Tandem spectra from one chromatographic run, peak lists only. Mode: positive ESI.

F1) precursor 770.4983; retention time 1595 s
strong (>30%): 736.504 737.005 737.507
medium (5-30%): 738.009
weak (<5%): 738.509

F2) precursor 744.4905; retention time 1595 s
strong (>30%): 742.615 744.489
medium (5-30%): 137.069 708.463 708.966 741.612
weak (<5%): 714.489

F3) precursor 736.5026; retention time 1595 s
strong (>30%): 736.504
medium (5-30%): 309.280
weak (<5%): 310.283

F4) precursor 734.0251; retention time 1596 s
strong (>30%): 309.280
medium (5-30%): 310.283 734.026
weak (<5%): 81.070 83.085 95.086 271.153

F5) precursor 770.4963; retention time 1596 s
strong (>30%): 736.503 737.005 737.507
medium (5-30%): 738.007

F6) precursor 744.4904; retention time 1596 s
strong (>30%): 742.615 744.490
medium (5-30%): 137.069 708.464 708.965 741.613
weak (<5%): 628.536 714.489

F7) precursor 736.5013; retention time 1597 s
strong (>30%): 736.503
medium (5-30%): 309.280
weak (<5%): 310.284

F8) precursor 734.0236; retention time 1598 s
strong (>30%): 309.280
medium (5-30%): 310.284 734.027
weak (<5%): 81.070 83.086 95.086 265.254 271.152 311.287 731.480

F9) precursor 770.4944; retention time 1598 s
strong (>30%): 736.504 737.005 737.506
medium (5-30%): 738.008
weak (<5%): 738.513

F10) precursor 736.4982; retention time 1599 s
strong (>30%): 736.503
weak (<5%): 309.280 310.283

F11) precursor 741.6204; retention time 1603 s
strong (>30%): 741.612
medium (5-30%): 137.069 627.532 708.464 708.966
weak (<5%): 138.073 628.535 709.467 723.603 724.587

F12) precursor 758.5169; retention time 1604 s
strong (>30%): 758.515
medium (5-30%): 723.496 723.998
weak (<5%): 309.280 724.497

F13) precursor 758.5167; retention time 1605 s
strong (>30%): 758.516
weak (<5%): 309.281 723.495 723.999 724.504

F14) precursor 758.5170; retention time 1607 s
strong (>30%): 758.516
weak (<5%): 309.280 310.283 756.541

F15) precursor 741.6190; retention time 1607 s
strong (>30%): 741.613
medium (5-30%): 137.069 627.534 708.465
weak (<5%): 138.071 445.342 628.537 708.967 709.469

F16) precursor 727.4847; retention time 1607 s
strong (>30%): 727.484
medium (5-30%): 137.069

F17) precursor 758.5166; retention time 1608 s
strong (>30%): 758.516
weak (<5%): 271.152 309.280 310.283 756.040 756.538

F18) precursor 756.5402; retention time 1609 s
strong (>30%): 309.279
medium (5-30%): 69.070 310.283 756.543

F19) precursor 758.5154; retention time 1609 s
strong (>30%): 758.516
medium (5-30%): 309.279
weak (<5%): 310.283

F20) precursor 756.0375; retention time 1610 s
strong (>30%): 309.280
medium (5-30%): 271.151 310.283 756.040
weak (<5%): 95.085

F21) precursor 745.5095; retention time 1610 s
strong (>30%): 743.619 745.508
medium (5-30%): 137.069 708.966 742.615
weak (<5%): 709.465 709.971

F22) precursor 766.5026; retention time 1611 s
strong (>30%): 764.598 766.502
medium (5-30%): 467.324 468.325 727.484 736.504 763.594

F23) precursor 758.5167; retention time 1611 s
strong (>30%): 758.516
medium (5-30%): 309.280
weak (<5%): 310.283

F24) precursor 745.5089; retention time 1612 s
strong (>30%): 745.508
medium (5-30%): 742.614 743.618
weak (<5%): 137.069 283.264 309.278 708.966 709.463 709.968

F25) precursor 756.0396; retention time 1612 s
strong (>30%): 309.280
medium (5-30%): 69.069 271.152 310.282 756.040
weak (<5%): 81.070 83.086 95.086 311.285

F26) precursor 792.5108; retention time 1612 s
strong (>30%): 758.516 759.018 759.519
medium (5-30%): 760.022
weak (<5%): 86.096 760.525

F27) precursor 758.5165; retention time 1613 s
strong (>30%): 758.515
medium (5-30%): 309.279
weak (<5%): 310.283 756.539

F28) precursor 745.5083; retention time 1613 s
strong (>30%): 745.508
medium (5-30%): 743.618
weak (<5%): 137.069 283.263 309.279 708.963 709.469 742.617

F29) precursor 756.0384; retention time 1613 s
strong (>30%): 309.279
medium (5-30%): 310.282 756.040
weak (<5%): 81.070 83.085 311.287 753.998

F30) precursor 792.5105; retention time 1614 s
strong (>30%): 758.516 759.018 759.519
medium (5-30%): 86.097 760.021

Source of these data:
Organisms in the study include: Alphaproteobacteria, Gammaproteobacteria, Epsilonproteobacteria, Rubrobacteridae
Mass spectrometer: maXis
Method: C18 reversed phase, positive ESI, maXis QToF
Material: bacterial cells
Extract: acetone extract of biomass
Title: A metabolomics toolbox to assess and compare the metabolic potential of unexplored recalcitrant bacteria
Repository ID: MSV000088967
